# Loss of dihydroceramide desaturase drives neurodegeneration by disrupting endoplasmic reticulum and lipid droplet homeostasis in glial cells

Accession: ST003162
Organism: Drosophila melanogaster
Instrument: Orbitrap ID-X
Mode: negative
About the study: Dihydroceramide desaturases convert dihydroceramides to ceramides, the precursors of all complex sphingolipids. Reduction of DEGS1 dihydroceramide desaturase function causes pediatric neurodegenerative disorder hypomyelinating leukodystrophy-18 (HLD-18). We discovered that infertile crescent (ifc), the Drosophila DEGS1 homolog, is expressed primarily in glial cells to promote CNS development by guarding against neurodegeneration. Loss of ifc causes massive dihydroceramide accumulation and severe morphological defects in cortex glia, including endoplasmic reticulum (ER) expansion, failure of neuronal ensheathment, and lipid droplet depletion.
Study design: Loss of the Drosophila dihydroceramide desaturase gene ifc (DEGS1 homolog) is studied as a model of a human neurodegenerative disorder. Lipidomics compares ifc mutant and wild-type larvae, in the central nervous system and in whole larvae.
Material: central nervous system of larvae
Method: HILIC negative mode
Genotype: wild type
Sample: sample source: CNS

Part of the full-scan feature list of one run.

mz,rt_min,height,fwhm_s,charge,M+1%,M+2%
356.976,4.63,3.3e3,9,-,-,-
115.040,4.63,3.1e3,11,-,-,-
151.051,4.63,2.5e3,11,-,-,-
103.015,4.63,2.2e3,21,-,-,-
197.006,4.63,2.1e3,9,-,-,-
114.936,4.66,2.2e4,26,-,-,-
238.020,4.66,1.1e4,11,-,-,-
114.935,4.66,3.3e3,58,-,-,-
278.999,4.66,2.8e3,11,-,-,-
99.009,4.66,2.7e3,17,-,-,-
116.071,4.69,2.4e4,17,-,-,-
255.229,4.69,1.3e4,9,-,-,-
130.051,4.69,3.7e3,19,-,-,-
81.046,4.69,3.4e3,17,-,-,-
101.061,4.69,3.1e3,20,-,-,-
132.868,4.69,2.6e3,28,-,-,-
212.835,4.69,2.6e3,60,-,-,-
162.067,4.69,2.4e3,72,-,-,-
146.046,4.69,2.4e3,28,-,-,-
156.041,4.69,2.3e3,13,-,-,-
274.950,4.69,2.2e3,9,-,-,-
174.067,4.69,2.0e3,26,-,-,-
257.240,4.69,1.9e3,15,-,-,-
89.024,4.72,2.5e4,20,-,-,-
95.025,4.72,9.5e3,143,-,-,-
283.259,4.72,9.1e3,21,-,-,-
113.024,4.72,4.7e3,9,-,-,-
125.035,4.72,4.6e3,26,-,-,-
94.013,4.72,4.0e3,13,-,-,-
155.046,4.72,3.5e3,15,-,-,-
132.056,4.72,3.4e3,28,-,-,-
187.097,4.72,3.3e3,79,-,-,-
144.975,4.72,2.9e3,54,-,-,-
98.967,4.72,2.8e3,24,-,-,-
123.056,4.72,2.7e3,15,-,-,-
105.936,4.72,2.5e3,28,-,-,-
99.045,4.72,2.5e3,28,-,-,-
153.030,4.72,2.4e3,7,-,-,-
154.942,4.72,2.2e3,36,-,-,-
173.047,4.72,2.1e3,13,-,-,-
363.073,4.72,1.9e3,7,-,-,-
92.025,4.75,1.1e4,47,-,-,-
111.056,4.75,3.6e3,19,-,-,-
144.056,4.75,3.3e3,19,-,-,-
124.040,4.75,3.1e3,19,-,-,-
122.025,4.75,2.6e3,28,-,-,-
96.985,4.75,2.5e3,22,-,-,-
156.057,4.75,2.3e3,50,-,-,-
71.014,4.78,6.8e3,15,-,-,-
85.004,4.78,4.1e3,17,-,-,-
211.084,4.78,3.0e3,9,-,-,-
259.119,4.78,2.0e3,17,-,-,-
242.052,4.81,1.8e4,13,-,-,-
101.024,4.81,1.1e4,22,-,-,-
143.035,4.81,1.0e4,19,-,-,-
179.056,4.81,9.4e3,13,-,-,-
113.024,4.81,8.9e3,11,-,-,-
361.007,4.81,8.0e3,15,-,-,-
367.105,4.81,6.9e3,11,-,-,-
122.907,4.81,4.3e3,7,-,-,-
148.051,4.81,3.7e3,26,-,-,-
131.035,4.81,3.6e3,34,-,-,-
144.020,4.81,3.3e3,49,-,-,-
153.017,4.81,2.9e3,13,-,-,-
112.004,4.81,2.7e3,21,-,-,-
214.833,4.81,2.6e3,52,-,-,-
784.153,4.81,2.6e3,7,-,-,-
94.030,4.81,2.5e3,30,-,-,-
360.011,4.81,2.1e3,11,-,-,-
89.024,4.84,2.6e4,23,-,-,-
283.030,4.84,8.1e3,13,-,-,-
161.045,4.84,6.1e3,13,-,-,-
142.051,4.84,4.9e3,22,-,-,-
215.033,4.84,4.3e3,13,-,-,-
162.031,4.84,4.0e3,21,-,-,-
105.046,4.84,3.5e3,32,-,-,-
366.109,4.84,2.0e3,9,-,-,-
117.046,4.84,1.9e3,22,-,-,-
191.020,4.87,6.8e3,17,-,-,-
159.031,4.87,5.8e3,28,-,-,-
141.030,4.87,5.7e3,28,-,-,-
75.009,4.87,4.5e3,75,-,-,-
135.045,4.87,4.4e3,19,-,-,-
108.020,4.87,3.9e3,8,-,-,-
144.057,4.87,3.7e3,21,-,-,-
164.071,4.87,3.5e3,9,-,-,-
159.066,4.87,3.5e3,24,-,-,-
158.036,4.87,3.0e3,22,-,-,-
112.040,4.87,2.8e3,19,-,-,-
157.037,4.87,2.6e3,8,-,-,-
119.035,4.87,2.4e3,24,-,-,-
131.046,4.87,2.2e3,41,-,-,-
127.015,4.87,2.0e3,62,-,-,-
195.051,4.91,2.4e4,11,-,-,-
96.009,4.91,5.7e3,40,-,-,-
78.959,4.91,4.6e3,11,-,-,-
137.035,4.91,4.0e3,13,-,-,-
161.046,4.91,3.4e3,15,-,-,-
115.051,4.91,2.8e3,36,-,-,-
111.056,4.91,2.8e3,8,-,-,-
153.030,4.91,2.5e3,19,-,-,-
110.985,4.94,1.7e4,8,-,-,-
98.967,4.94,2.3e3,9,-,-,-
299.025,4.94,1.9e3,9,-,-,-
78.959,4.97,1.2e4,9,-,-,-
282.085,4.97,6.3e3,8,-,-,-
174.957,4.97,4.2e3,13,-,-,-
130.051,4.97,4.0e3,15,-,-,-
99.926,4.97,3.9e3,34,-,-,-
115.040,4.97,3.2e3,17,-,-,-
156.041,4.97,3.1e3,26,-,-,-
144.975,4.97,3.0e3,13,-,-,-
105.936,4.97,3.0e3,15,-,-,-
86.025,4.97,2.4e3,52,-,-,-
117.929,4.97,2.4e3,28,-,-,-
96.960,4.97,2.3e3,15,-,-,-
195.906,4.97,1.8e3,15,-,-,-
92.022,5.00,5.6e3,49,-,-,-
259.094,5.00,4.6e3,9,-,-,-
266.940,5.00,1.9e3,9,-,-,-
347.103,5.03,3.6e3,9,-,-,-
129.056,5.03,3.0e3,19,-,-,-
132.057,5.03,2.9e3,13,-,-,-
146.025,5.03,2.1e3,56,-,-,-
180.064,5.06,1.9e4,8,1,12,-
110.984,5.06,3.4e3,6,-,-,-
124.040,5.06,3.2e3,34,-,-,-
162.982,5.06,3.0e3,21,-,-,-
137.940,5.06,3.0e3,41,-,-,-
115.076,5.06,2.5e3,30,-,-,-
123.056,5.06,2.3e3,17,-,-,-
150.056,5.06,2.1e3,17,-,-,-
125.900,5.10,6.3e3,13,-,-,-
391.155,5.10,5.9e3,11,-,-,-
87.045,5.10,4.5e3,47,-,-,-
119.050,5.10,4.2e3,11,-,-,-
180.062,5.10,3.2e3,11,-,-,-
146.046,5.10,2.7e3,21,-,-,-
136.040,5.10,2.7e3,8,-,-,-
94.030,5.10,2.1e3,13,-,-,-
107.050,5.10,2.1e3,39,-,-,-
162.067,5.10,1.9e3,21,-,-,-
202.049,5.13,1.9e4,11,-,-,-
157.123,5.13,6.3e3,32,-,-,-
383.123,5.13,4.8e3,7,-,-,-
163.040,5.13,4.2e3,9,-,-,-
93.035,5.13,4.0e3,44,-,-,-
174.956,5.13,3.6e3,13,-,-,-
222.098,5.13,3.1e3,11,-,-,-
103.015,5.13,2.3e3,23,-,-,-
156.057,5.13,2.0e3,25,-,-,-
118.030,5.13,1.8e3,30,-,-,-
245.078,5.16,2.2e4,11,1,9,-
68.014,5.16,1.5e4,45,-,-,-
198.954,5.16,8.6e3,34,-,-,-
117.019,5.16,4.8e3,19,-,-,-
187.109,5.16,4.5e3,9,-,-,-
173.495,5.16,4.3e3,28,-,-,-
142.051,5.16,4.1e3,13,-,-,-
73.029,5.16,3.9e3,27,-,-,-
143.071,5.16,2.2e3,19,-,-,-
122.025,5.16,1.9e3,15,-,-,-
82.041,5.16,1.8e3,34,-,-,-
164.038,5.19,1.2e4,9,-,-,-
111.020,5.19,6.8e3,57,-,-,-
132.020,5.19,6.8e3,34,-,-,-
109.041,5.19,4.8e3,36,-,-,-
98.967,5.19,3.8e3,19,-,-,-
110.036,5.19,2.1e3,25,-,-,-
88.040,5.22,8.7e3,118,-,-,-
161.044,5.22,5.9e3,11,-,-,-
144.020,5.22,3.4e3,42,-,-,-
136.040,5.22,2.9e3,15,-,-,-
181.072,5.25,1.4e4,15,-,-,-
320.092,5.25,6.4e3,11,-,-,-
142.051,5.25,4.9e3,30,-,-,-
174.041,5.25,3.7e3,21,-,-,-
142.041,5.25,3.6e3,57,-,-,-
144.975,5.25,3.6e3,13,-,-,-
115.040,5.25,3.2e3,11,-,-,-
111.056,5.25,2.8e3,9,-,-,-
101.061,5.25,2.8e3,32,-,-,-
86.025,5.25,2.3e3,17,-,-,-
197.958,5.25,2.1e3,17,-,-,-
138.987,5.25,1.9e3,41,-,-,-
161.045,5.28,1.8e4,13,-,-,-
134.047,5.28,1.2e4,19,-,-,-
136.051,5.28,4.8e3,11,-,-,-
137.035,5.28,4.4e3,21,-,-,-
129.056,5.28,4.1e3,19,-,-,-
85.004,5.28,3.0e3,10,-,-,-
153.030,5.28,2.9e3,15,-,-,-
115.051,5.28,2.8e3,11,-,-,-
99.045,5.28,2.3e3,49,-,-,-
122.025,5.28,2.1e3,11,-,-,-
350.049,5.32,2.3e4,8,1,10,7
134.895,5.32,1.4e4,8,-,-,-
172.958,5.32,1.3e4,17,-,-,-
154.947,5.32,1.2e4,8,-,-,-
141.030,5.32,6.7e3,21,-,-,-
125.899,5.32,5.7e3,34,-,-,-
169.098,5.32,5.5e3,15,-,-,-
125.035,5.32,5.1e3,15,-,-,-
168.050,5.32,5.0e3,21,-,-,-
170.997,5.32,4.4e3,30,-,-,-
155.046,5.32,3.7e3,17,-,-,-
164.072,5.32,3.4e3,58,-,-,-
132.056,5.32,3.1e3,15,-,-,-
232.925,5.32,2.9e3,11,-,-,-
132.868,5.32,2.7e3,6,-,-,-
298.914,5.32,2.6e3,11,-,-,-
171.139,5.32,2.5e3,58,-,-,-
129.038,5.32,2.5e3,59,-,-,-
109.942,5.32,2.4e3,13,-,-,-
135.056,5.32,2.1e3,21,-,-,-
131.036,5.32,2.1e3,21,-,-,-
126.903,5.35,1.2e4,23,-,-,-
112.052,5.35,7.6e3,79,-,-,-
137.940,5.35,6.1e3,21,-,-,-
135.045,5.35,5.8e3,32,-,-,-
154.026,5.35,4.5e3,23,-,-,-
130.051,5.35,4.4e3,19,-,-,-
156.041,5.35,2.9e3,15,-,-,-
122.036,5.35,2.8e3,19,-,-,-
100.040,5.35,2.6e3,47,-,-,-
145.050,5.38,2.0e3,51,-,-,-
135.945,5.41,1.5e4,51,-,-,-
255.229,5.41,1.2e4,11,-,-,-
132.929,5.41,4.2e3,32,-,-,-
118.041,5.41,4.0e3,42,-,-,-
110.025,5.41,3.3e3,15,-,-,-
112.040,5.41,2.6e3,27,-,-,-
94.030,5.41,2.5e3,27,-,-,-
151.051,5.41,2.2e3,54,-,-,-
104.035,5.41,1.9e3,53,-,-,-
164.000,5.44,4.4e3,6,-,-,-
136.051,5.44,3.8e3,8,-,-,-
297.973,5.44,3.8e3,15,-,-,-
125.005,5.44,2.5e3,10,-,-,-
419.958,5.44,2.1e3,10,-,-,-
249.022,5.47,2.4e4,8,-,-,-
271.004,5.47,1.9e4,11,-,-,-
335.096,5.47,7.6e3,13,-,-,-
125.007,5.47,3.7e3,8,-,-,-
401.948,5.47,3.6e3,11,-,-,-
85.004,5.47,2.5e3,11,-,-,-
86.025,5.47,2.2e3,13,-,-,-
125.009,5.47,1.9e3,10,-,-,-
112.004,5.51,2.4e3,17,-,-,-
132.056,5.51,2.4e3,10,-,-,-
251.018,5.51,2.1e3,8,-,-,-
117.046,5.51,2.0e3,38,-,-,-
134.894,5.54,6.1e3,10,-,-,-
130.051,5.54,3.7e3,17,-,-,-
105.046,5.54,2.8e3,28,-,-,-
125.004,5.54,1.9e3,10,-,-,-
93.008,5.57,2.6e4,15,-,-,-
137.940,5.57,5.3e3,22,-,-,-
162.031,5.57,4.2e3,36,-,-,-
148.051,5.57,3.4e3,32,-,-,-
136.040,5.57,2.6e3,13,-,-,-
132.868,5.57,2.4e3,10,-,-,-
100.040,5.57,2.3e3,10,-,-,-
112.040,5.57,2.2e3,11,-,-,-
74.025,5.60,2.6e4,37,-,-,-
134.047,5.60,1.1e4,8,-,-,-
174.956,5.60,4.5e3,15,-,-,-
105.936,5.60,4.0e3,30,-,-,-
154.026,5.60,3.5e3,11,-,-,-
115.040,5.60,3.4e3,21,-,-,-
73.029,5.60,2.2e3,21,-,-,-
292.016,5.63,4.0e3,9,-,-,-
160.025,5.63,3.0e3,51,-,-,-
115.051,5.63,2.9e3,21,-,-,-
103.015,5.63,2.3e3,28,-,-,-
118.050,5.66,1.9e4,17,-,-,-
91.029,5.66,6.9e3,21,-,-,-
145.050,5.66,5.6e3,13,-,-,-
141.030,5.66,5.4e3,28,-,-,-
132.020,5.66,5.1e3,7,-,-,-
136.051,5.66,4.2e3,11,-,-,-
120.057,5.66,4.2e3,23,-,-,-
137.035,5.66,4.0e3,13,-,-,-
156.041,5.66,3.6e3,9,-,-,-
249.055,5.66,3.5e3,9,-,-,-
85.004,5.66,3.4e3,24,-,-,-
162.982,5.66,3.1e3,43,-,-,-
168.050,5.66,3.1e3,31,-,-,-
86.025,5.66,2.7e3,17,-,-,-
132.030,5.66,2.3e3,21,-,-,-
117.030,5.66,1.8e3,15,-,-,-
76.970,5.70,1.6e4,20,-,-,-
96.977,5.70,1.2e4,22,-,-,-
148.040,5.70,9.2e3,129,1,14,-
125.900,5.70,7.4e3,34,-,-,-
693.122,5.70,6.1e3,7,-,-,-
424.034,5.70,5.6e3,7,-,-,-
102.020,5.70,4.9e3,41,-,-,-
154.026,5.70,4.5e3,15,-,-,-
276.932,5.70,4.4e3,11,-,-,-
158.036,5.70,3.7e3,40,-,-,-
336.899,5.70,3.7e3,13,-,-,-
110.025,5.70,3.0e3,13,-,-,-
557.146,5.70,2.9e3,9,-,-,-
199.170,5.70,2.8e3,21,-,-,-
101.061,5.70,2.8e3,28,-,-,-
195.089,5.70,2.6e3,7,-,-,-
502.012,5.70,2.5e3,7,-,-,-
135.056,5.70,2.3e3,26,-,-,-
172.958,5.73,2.0e4,11,-,-,-
154.947,5.73,1.6e4,17,-,-,-
255.229,5.73,1.4e4,11,-,-,-
235.954,5.73,1.2e4,15,-,-,-
134.047,5.73,1.1e4,27,-,-,-
368.038,5.73,9.7e3,9,-,-,-
283.259,5.73,7.4e3,15,-,-,-
170.997,5.73,5.3e3,19,-,-,-
85.029,5.73,4.3e3,15,-,-,-
155.046,5.73,4.3e3,28,-,-,-
95.979,5.73,3.5e3,47,-,-,-
200.056,5.73,3.1e3,11,-,-,-
144.066,5.73,3.0e3,15,-,-,-
96.985,5.73,2.8e3,17,-,-,-
172.955,5.73,2.8e3,9,-,-,-
136.040,5.73,2.7e3,13,-,-,-
113.024,5.73,2.6e3,40,-,-,-
127.897,5.73,2.6e3,72,-,-,-
158.047,5.73,2.3e3,21,-,-,-
185.082,5.73,2.1e3,26,-,-,-
127.015,5.73,2.0e3,30,-,-,-
155.947,5.73,1.9e3,13,-,-,-
159.031,5.76,6.6e3,46,-,-,-
121.029,5.76,6.5e3,20,-,-,-
109.041,5.76,5.0e3,17,-,-,-
162.031,5.76,4.7e3,13,-,-,-
232.925,5.76,4.6e3,21,-,-,-
144.975,5.76,4.1e3,15,-,-,-
139.051,5.76,3.6e3,24,-,-,-
156.041,5.76,3.6e3,15,-,-,-
111.056,5.76,3.5e3,35,-,-,-
124.040,5.76,3.0e3,13,-,-,-
150.056,5.76,2.9e3,19,-,-,-
173.045,5.76,2.8e3,17,-,-,-
214.833,5.76,2.8e3,51,-,-,-
242.052,5.76,2.5e3,26,-,-,-
187.097,5.76,2.5e3,17,-,-,-
146.036,5.76,2.4e3,71,-,-,-
165.030,5.76,2.4e3,13,-,-,-
146.025,5.76,2.2e3,44,-,-,-
157.087,5.76,2.2e3,94,-,-,-
122.025,5.76,2.2e3,28,-,-,-
100.040,5.76,2.1e3,11,-,-,-
144.030,5.76,2.0e3,26,-,-,-
96.009,5.79,5.0e3,26,-,-,-
143.035,5.79,4.2e3,55,-,-,-
142.041,5.79,3.3e3,13,-,-,-
144.056,5.79,2.8e3,17,-,-,-
147.047,5.82,7.6e3,7,-,-,-
170.045,5.82,4.1e3,9,-,-,-
152.533,5.82,4.0e3,11,-,-,-
108.020,5.82,2.9e3,9,-,-,-
105.046,5.82,2.9e3,27,-,-,-
156.057,5.82,2.4e3,73,-,-,-
184.002,5.82,2.2e3,9,-,-,-
107.934,5.82,2.1e3,26,-,-,-
102.056,5.85,1.5e4,18,-,-,-
144.067,5.85,1.5e4,11,-,-,-
357.134,5.85,6.2e3,11,-,-,-
135.045,5.85,5.9e3,13,-,-,-
146.040,5.85,5.2e3,7,-,-,-
337.064,5.85,5.2e3,13,-,-,-
156.946,5.85,4.5e3,93,-,-,-
169.098,5.85,4.2e3,18,-,-,-
125.036,5.85,4.1e3,24,-,-,-
129.056,5.85,3.8e3,11,-,-,-
115.040,5.85,3.0e3,16,-,-,-
250.020,5.85,2.8e3,9,-,-,-
327.997,5.85,2.7e3,7,-,-,-
98.967,5.85,2.7e3,20,-,-,-
134.061,5.85,1.9e3,27,-,-,-
102.055,5.88,1.8e4,5,1,14,-
328.059,5.88,1.3e4,13,-,-,-
173.494,5.88,8.0e3,11,-,-,-
188.052,5.88,6.6e3,7,-,-,-
147.043,5.88,5.8e3,9,-,-,-
475.114,5.88,5.6e3,9,-,-,-
117.018,5.88,4.7e3,11,-,-,-
189.088,5.88,4.0e3,7,-,-,-
306.064,5.88,3.8e3,9,-,-,-
153.030,5.88,2.8e3,22,-,-,-
77.014,5.88,2.5e3,15,-,-,-
293.099,5.88,2.4e3,7,-,-,-
115.076,5.88,2.0e3,50,-,-,-
155.036,5.88,2.0e3,9,-,-,-
275.089,5.91,2.1e4,7,-,-,-
154.059,5.91,2.0e4,9,-,-,-
152.534,5.91,2.0e4,7,2,12,-
613.163,5.91,1.5e4,7,-,-,-
635.145,5.91,6.6e3,7,-,-,-
137.036,5.91,5.7e3,15,-,-,-
